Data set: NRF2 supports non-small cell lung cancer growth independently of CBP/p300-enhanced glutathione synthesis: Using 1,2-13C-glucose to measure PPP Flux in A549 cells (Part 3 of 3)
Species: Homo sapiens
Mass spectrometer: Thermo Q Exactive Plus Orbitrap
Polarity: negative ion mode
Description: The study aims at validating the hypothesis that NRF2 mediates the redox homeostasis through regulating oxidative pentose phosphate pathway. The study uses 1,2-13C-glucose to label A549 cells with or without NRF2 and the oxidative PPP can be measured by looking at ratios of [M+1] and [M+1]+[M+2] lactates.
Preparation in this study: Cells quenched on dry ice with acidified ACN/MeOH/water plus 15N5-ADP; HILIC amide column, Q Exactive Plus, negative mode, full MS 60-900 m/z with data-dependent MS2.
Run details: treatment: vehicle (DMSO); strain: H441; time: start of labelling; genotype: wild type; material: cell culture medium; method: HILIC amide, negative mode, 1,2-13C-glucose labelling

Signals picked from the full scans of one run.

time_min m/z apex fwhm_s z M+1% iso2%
4.54 356.395 1.2e5 6 - - -
4.54 224.989 9.5e4 13 - - -
4.54 116.968 2.8e5 5 - - -
4.54 312.059 1.1e5 3 - - -
4.55 271.798 1.9e5 1 - - -
4.55 376.406 5.3e5 7 - - -
4.55 416.413 5.3e5 8 - - -
4.55 423.741 2.2e5 6 - - -
4.55 143.020 1.3e5 4 - - -
4.55 137.026 1.0e5 2 - - -
4.56 407.082 9.3e5 8 3 83 -
4.56 414.409 3.5e5 3 - - -
4.56 611.126 3.4e5 6 - - -
4.56 378.318 1.5e5 7 - - -
4.56 347.735 1.7e5 1 - - -
4.56 622.117 1.1e5 5 - - -
4.56 382.069 4.9e5 8 - - -
4.56 384.972 1.1e5 16 - - -
4.57 416.748 3.7e5 8 3 50 -
4.57 174.992 2.1e5 68 - - -
4.57 133.013 5.4e5 41 - - -
4.57 116.886 2.8e5 3 - - -
4.57 169.877 2.6e5 2 - - -
4.57 194.896 1.4e5 5 - - -
4.57 194.818 1.3e5 5 - - -
4.57 612.129 1.3e5 8 - - -
4.58 196.903 8.1e5 69 - - -
4.59 192.911 1.2e6 67 - - -
4.59 118.926 1.1e6 21 - - -
4.59 376.391 2.3e5 2 - - -
4.59 392.908 1.6e5 2 - - -
4.59 504.760 1.4e5 4 - - -
4.59 456.996 1.2e5 7 - - -
4.59 363.402 9.7e4 3 - - -
4.59 112.954 6.1e5 60 - - -
4.59 611.628 2.3e5 6 - - -
4.59 447.084 1.1e5 11 - - -
4.60 625.124 1.3e5 7 - - -
4.60 226.875 1.2e5 8 - - -
4.60 213.149 1.1e5 18 - - -
4.60 103.955 1.0e5 11 - - -
4.60 356.551 2.5e5 5 - - -
4.60 544.604 2.2e5 2 - - -
4.60 329.050 1.7e5 4 - - -
4.60 189.040 1.4e5 17 - - -
4.60 176.843 1.1e5 17 - - -
4.60 169.877 2.6e5 4 - - -
4.60 62.003 2.0e5 4 - - -
4.60 194.915 1.6e5 8 - - -
4.60 155.063 1.1e5 3 - - -
4.61 116.968 2.8e5 4 - - -
4.61 166.022 2.4e5 83 - - -
4.61 194.993 1.4e5 4 - - -
4.61 198.983 1.3e5 22 - - -
4.61 175.001 1.2e5 11 - - -
4.61 249.100 1.2e5 5 - - -
4.61 115.003 2.6e5 119 - - -
4.61 209.542 1.3e5 5 - - -
4.61 365.277 1.3e5 3 - - -
4.62 239.033 1.7e5 4 - - -
4.62 143.915 1.7e5 52 - - -
4.62 275.690 1.5e5 6 - - -
4.62 283.670 1.4e5 3 - - -
4.62 379.066 1.3e5 3 - - -
4.62 222.701 1.0e5 3 - - -
4.62 174.946 5.5e5 67 - - -
4.62 251.030 4.4e5 5 - - -
4.62 255.686 3.3e5 4 - - -
4.62 116.923 3.0e5 9 - - -
4.62 187.045 2.1e5 4 - - -
4.63 228.705 8.4e5 5 3 29 -
4.63 209.040 3.9e5 8 - - -
4.63 125.899 2.6e5 3 - - -
4.63 276.676 1.6e5 5 - - -
4.63 103.002 1.5e5 4 - - -
4.63 244.357 1.3e6 7 3 50 -
4.63 237.030 1.2e6 8 3 57 -
4.63 731.116 3.9e5 6 - - -
4.63 196.910 3.2e5 57 - - -
4.63 378.564 2.6e5 5 - - -
4.63 577.098 1.4e5 8 - - -
4.63 401.078 1.3e5 9 - - -
4.63 332.850 9.5e4 4 - - -
4.63 123.055 9.5e4 11 - - -
4.63 184.380 6.8e5 7 - - -
4.63 368.058 4.9e5 5 2 47 -
4.63 269.026 3.3e5 4 3 54 -
4.63 60.019 2.5e5 3 - - -
4.63 384.032 2.4e5 4 2 61 -
4.63 165.050 2.2e5 6 - - -
4.63 415.017 2.2e5 5 - - -
4.63 299.069 2.1e5 3 - - -
4.63 364.830 2.0e5 3 2 49 -
4.63 282.550 1.8e5 5 - - -
4.63 404.043 1.2e5 4 - - -
4.63 251.364 1.1e5 3 - - -
4.63 245.371 1.0e5 4 - - -
4.64 377.737 3.3e5 3 1 32 -
4.64 229.694 3.1e5 3 3 37 -
4.64 222.366 1.9e5 4 - - -
4.64 271.360 1.8e5 2 - - -
4.64 248.846 1.4e5 4 - - -
4.64 373.553 1.3e5 8 - - -
4.64 87.044 1.1e5 9 - - -
4.64 295.920 1.1e5 13 - - -
4.64 312.899 9.8e4 4 - - -
4.64 134.046 1.1e6 19 - - -
4.64 199.043 5.5e5 4 3 39 -
4.64 387.036 3.1e5 5 - - -
4.64 378.814 2.4e5 11 - - -
4.64 246.937 1.3e5 36 - - -
4.65 245.036 2.4e5 5 - - -
4.65 576.596 2.2e5 6 - - -
4.65 732.119 2.2e5 4 - - -
4.65 235.697 2.1e5 4 - - -
4.65 414.540 1.4e5 5 - - -
4.65 91.264 1.1e5 6 - - -
4.65 277.075 7.9e5 7 2 33 -
4.65 321.064 7.4e5 7 2 40 -
4.65 213.707 6.0e5 7 3 54 -
4.65 78.958 4.9e5 43 - - -
4.65 295.019 2.7e5 6 - - -
4.65 125.899 2.2e5 4 - - -
4.65 244.961 1.2e5 5 - - -
4.65 420.092 1.1e5 15 - - -
4.65 127.039 1.0e5 9 - - -
4.66 311.020 4.1e5 11 - - -
4.66 276.342 2.7e5 3 - - -
4.66 364.047 2.4e5 14 - - -
4.66 254.959 2.1e5 36 - - -
4.66 287.794 1.7e5 3 - - -
4.66 237.699 1.6e5 6 - - -
4.66 215.031 1.2e5 6 - - -
4.66 218.999 1.1e5 15 - - -
4.66 395.037 1.1e5 4 - - -
4.66 565.605 8.2e5 8 1 30 -
4.66 244.036 4.5e5 6 - - -
4.66 255.080 3.9e5 7 2 50 -
4.66 184.714 3.2e5 6 - - -
4.66 362.071 2.3e5 3 - - -
4.66 213.149 1.2e5 9 - - -
4.66 256.020 1.2e5 6 - - -
4.66 143.020 1.1e5 4 - - -
4.66 109.040 1.1e5 6 - - -
4.66 391.389 1.0e5 7 - - -
4.67 384.061 8.7e5 7 3 49 -
4.67 270.889 3.0e5 41 - - -
4.67 347.044 1.8e5 6 - - -
4.67 365.280 1.7e5 3 2 43 -
4.67 60.031 1.7e5 3 - - -
4.67 116.968 2.8e5 4 - - -
4.67 60.019 2.6e5 2 - - -
4.67 267.030 2.2e5 4 - - -
4.67 295.353 1.6e5 6 - - -
4.67 336.899 1.3e5 3 - - -
4.67 456.996 1.1e5 4 - - -
4.67 134.894 6.7e5 63 - - -
4.67 566.107 6.0e5 7 2 41 -
4.67 414.039 2.1e5 6 - - -
4.67 194.993 1.2e5 4 - - -
4.67 249.100 1.1e5 4 - - -
4.68 373.052 3.3e5 8 - - -
4.68 421.074 1.1e5 2 - - -
4.68 389.385 1.1e5 1 - - -
4.68 155.063 1.0e5 4 - - -
4.68 371.727 1.9e5 2 - - -
4.69 364.828 1.3e5 3 - - -
4.69 129.018 1.3e5 31 - - -
4.69 367.040 1.0e5 2 - - -
4.70 120.021 1.5e6 8 - - -
4.70 368.871 2.3e5 48 - - -
4.70 505.422 2.3e5 6 - - -
4.70 60.001 1.9e5 3 - - -
4.70 154.994 1.6e5 5 - - -
4.70 372.069 1.5e5 7 - - -
4.70 496.762 1.4e5 6 - - -
4.70 248.846 1.2e5 5 - - -
4.70 282.299 3.7e5 7 - - -
4.70 234.958 1.4e5 19 - - -
4.70 135.894 1.0e5 12 - - -
4.70 112.039 1.0e5 3 - - -
4.71 118.926 1.1e6 3 - - -
4.71 248.365 1.6e5 9 - - -
4.71 173.045 1.0e5 16 - - -
4.71 516.097 1.5e5 4 - - -
4.71 305.023 1.2e5 2 - - -
4.71 378.318 1.2e5 5 - - -
4.71 165.014 1.0e5 12 - - -
4.72 496.428 1.2e5 2 - - -
4.72 155.063 1.0e5 6 - - -
4.72 365.281 9.6e4 3 - - -
4.72 62.003 1.9e5 4 - - -
4.72 217.011 1.9e5 3 - - -
4.72 382.402 1.4e5 4 - - -
4.72 497.096 1.1e5 4 - - -
4.72 447.083 1.1e5 2 - - -
4.73 60.031 1.6e5 4 - - -
4.73 61.989 1.2e5 2 - - -
4.73 515.763 1.1e5 14 - - -
4.73 249.100 1.1e5 6 - - -
4.73 143.020 9.7e4 3 - - -
4.74 510.435 1.2e5 7 - - -
4.74 172.008 9.9e4 2 - - -
4.75 116.923 2.5e5 3 - - -
4.75 456.996 1.1e5 18 - - -
4.76 292.285 1.7e5 7 - - -
4.76 333.407 1.3e5 8 - - -
4.76 248.846 1.1e5 6 - - -
4.76 210.900 3.2e5 62 - - -
4.76 505.088 2.4e5 7 - - -
4.76 428.838 2.2e5 16 - - -
4.76 61.971 2.0e5 5 - - -
4.76 194.817 1.4e5 6 - - -
4.76 541.110 1.4e5 4 3 62 -
4.76 248.987 1.4e5 11 - - -
4.76 289.034 1.2e5 2 - - -
4.77 288.291 1.2e6 10 - - -
4.77 132.922 1.2e6 17 - - -
4.77 391.717 6.2e5 8 - - -
4.77 283.538 4.0e5 8 - - -
4.77 397.041 1.2e5 3 - - -
4.77 272.540 1.1e5 3 - - -
4.77 123.055 9.5e4 11 - - -
4.77 293.787 2.7e5 3 - - -
4.77 567.602 2.3e5 7 - - -
4.78 362.399 1.2e6 6 3 49 -
4.78 378.065 1.1e6 7 - - -
4.78 389.712 5.2e5 9 3 65 -
4.78 169.877 2.7e5 8 - - -
4.78 372.319 1.6e5 2 - - -
4.78 578.091 1.3e5 3 - - -
4.78 161.913 2.2e5 54 - - -
4.78 274.419 1.3e5 1 - - -
4.78 260.801 1.1e5 10 - - -
4.78 269.249 1.0e5 2 - - -
4.78 410.371 1.0e5 8 - - -
4.78 293.536 3.7e5 5 - - -
4.78 249.552 1.3e5 1 - - -
4.78 237.699 9.6e4 2 - - -
4.79 392.052 4.8e5 5 3 41 -
4.79 379.065 4.2e5 8 3 58 -
4.79 271.798 3.6e5 3 - - -
4.79 390.381 2.4e5 4 - - -
4.79 277.043 1.9e5 3 - - -
4.79 378.386 1.4e5 15 - - -
4.79 588.079 1.4e5 6 2 51 -
4.79 62.900 1.0e5 3 - - -
4.79 577.088 5.0e5 7 2 58 -
4.79 271.547 4.7e5 7 - - -
4.79 374.993 3.3e5 60 - - -
4.79 363.068 3.1e5 5 3 43 -
4.79 378.399 2.5e5 7 3 48 -
4.79 339.904 2.3e5 85 - - -
4.79 278.042 1.8e5 1 - - -
4.79 322.104 1.2e5 3 - - -
4.79 126.904 9.6e4 9 - - -
4.79 177.902 9.6e4 2 - - -
4.79 355.557 9.5e4 3 - - -
4.80 273.883 9.7e5 59 1 9 -
4.80 283.046 9.5e5 7 - - -
4.80 350.861 8.3e5 50 - - -
4.80 382.820 4.1e5 2 - - -
4.80 347.735 3.8e5 5 - - -
4.80 116.923 2.5e5 6 - - -
4.80 125.899 2.5e5 4 - - -
4.80 278.293 1.3e5 2 - - -
4.80 347.044 1.2e5 2 - - -
4.80 382.728 1.2e5 2 - - -
4.80 242.706 1.1e5 5 - - -
4.80 333.073 2.5e5 7 - - -
4.80 284.039 2.0e5 4 - - -
4.80 318.409 1.9e5 9 3 67 -
4.80 303.746 1.7e5 6 - - -
4.80 410.706 1.3e5 5 - - -
4.80 197.903 1.3e5 22 - - -
4.80 376.407 1.0e5 3 - - -
4.81 370.869 2.8e5 35 - - -
4.81 289.082 2.1e5 7 - - -
4.81 388.316 1.7e5 6 - - -
4.81 376.390 1.9e5 11 - - -
4.81 386.393 1.6e5 8 - - -
4.81 194.993 1.2e5 3 - - -
4.81 378.720 1.2e5 11 - - -
4.81 284.047 1.1e5 8 - - -
4.81 62.901 1.1e5 5 - - -
4.81 249.100 1.1e5 3 - - -
4.81 420.092 9.8e4 2 - - -
4.81 197.997 9.8e4 14 - - -
4.82 385.393 3.6e5 6 - - -
4.82 283.788 3.1e5 5 - - -
4.82 348.070 2.8e5 5 - - -
4.82 116.968 2.7e5 3 - - -
4.82 288.793 2.2e5 8 - - -
4.82 60.031 1.6e5 3 - - -
4.82 137.026 1.4e5 9 - - -
4.82 294.037 1.3e5 6 - - -
4.82 496.428 1.3e5 7 - - -
4.82 85.998 1.1e5 35 - - -
4.82 155.064 1.0e5 5 - - -
4.82 274.881 4.3e5 56 - - -
4.82 226.875 1.2e5 7 - - -
4.82 223.038 1.2e5 2 - - -
4.82 578.091 1.0e5 7 - - -
4.82 272.049 1.4e5 6 - - -
4.82 304.080 1.2e5 9 - - -
4.83 94.979 1.5e6 24 - - -
4.83 118.932 3.6e5 76 - - -
4.83 154.994 1.6e5 4 - - -
4.83 131.034 1.2e5 6 - - -
4.83 329.050 1.0e5 5 - - -
4.84 510.763 2.9e5 8 - - -
4.84 116.886 2.9e5 3 - - -
4.84 125.899 2.5e5 2 - - -
4.84 348.404 1.3e5 3 - - -
4.84 248.847 9.6e4 6 - - -
4.85 60.017 4.8e5 1 - - -
4.85 169.877 2.6e5 2 - - -
4.85 194.915 1.7e5 36 - - -
4.85 381.882 1.6e5 10 - - -
4.85 397.041 1.1e5 2 - - -
4.85 557.092 9.6e4 2 - - -
4.85 184.380 2.2e5 1 - - -
4.85 125.899 2.1e5 1 - - -
4.85 382.728 1.4e5 6 - - -
4.85 289.417 1.2e5 9 - - -
4.86 384.062 2.5e5 1 - - -
4.86 292.034 2.3e5 4 - - -
4.86 282.299 9.8e4 4 - - -
4.86 302.039 9.6e4 5 - - -
4.86 155.064 1.1e5 3 - - -
4.87 99.925 4.1e5 11 - - -
4.87 116.969 2.7e5 3 - - -
4.87 62.003 2.0e5 3 - - -
4.87 382.394 1.9e5 9 - - -
4.87 60.031 1.6e5 3 - - -
4.87 352.858 1.5e5 16 - - -
4.87 194.994 1.2e5 6 - - -
4.87 305.023 1.1e5 7 - - -
4.87 516.097 1.0e5 3 - - -
4.87 255.686 9.5e4 2 - - -
4.87 116.923 2.9e5 6 - - -
4.87 124.990 1.1e5 13 - - -
4.88 116.887 2.6e5 2 - - -
4.88 194.818 1.3e5 6 - - -
4.89 318.743 1.1e5 2 - - -
4.89 135.894 9.7e4 7 - - -
4.89 194.898 9.5e4 3 - - -
4.89 125.899 2.6e5 3 - - -
4.89 496.762 1.2e5 4 - - -
4.90 68.013 1.1e5 30 - - -
4.90 130.928 9.5e4 23 - - -
4.90 116.923 2.5e5 2 - - -
4.90 278.293 1.0e5 5 - - -
4.90 116.968 3.0e5 3 - - -
4.90 351.860 2.5e5 41 - - -
4.90 116.924 1.7e5 2 - - -
4.90 155.063 1.3e5 3 - - -
4.91 125.899 2.4e5 3 - - -
4.91 392.386 1.1e5 3 - - -
4.91 249.100 1.0e5 6 - - -
4.92 199.043 1.0e5 3 - - -
4.92 283.538 3.8e5 2 - - -
4.92 226.875 1.2e5 8 - - -
4.92 310.849 1.1e5 2 - - -
4.93 233.924 2.7e5 67 - - -
4.93 248.846 1.0e5 5 - - -
4.93 137.026 1.0e5 6 - - -
4.93 116.923 2.6e5 3 - - -
4.93 194.818 1.2e5 4 - - -
4.94 116.886 2.9e5 3 - - -
4.94 252.924 1.2e5 36 - - -
4.94 388.316 1.2e5 2 - - -
4.94 248.960 1.1e5 2 - - -
4.94 200.023 1.1e5 10 - - -
4.94 123.901 7.3e5 56 - - -
4.94 186.933 1.1e5 35 - - -
4.95 99.925 4.1e5 20 - - -
4.95 125.899 2.6e5 5 - - -
4.95 384.972 1.2e5 14 - - -
4.95 218.942 9.6e4 2 - - -
4.95 311.296 9.5e4 2 - - -
4.95 286.912 4.5e5 59 - - -
4.96 381.009 1.1e5 23 - - -
4.96 217.011 1.9e5 3 - - -
4.96 116.924 1.6e5 1 - - -
4.97 310.648 2.1e5 5 - - -
4.97 248.987 1.2e5 3 - - -
4.97 228.871 1.0e5 10 - - -
4.97 249.100 9.6e4 4 - - -
4.97 116.968 2.7e5 4 - - -
4.97 365.064 1.6e5 4 - - -
4.97 155.063 1.2e5 4 - - -
4.97 394.057 1.2e5 6 - - -
4.97 194.993 1.1e5 4 - - -
4.98 383.066 1.1e6 29 - - -
4.98 116.933 5.8e5 33 - - -
4.98 136.891 2.5e5 11 - - -
4.98 234.921 1.9e5 54 - - -
4.98 171.874 1.3e5 12 - - -
4.98 381.734 1.2e5 8 - - -
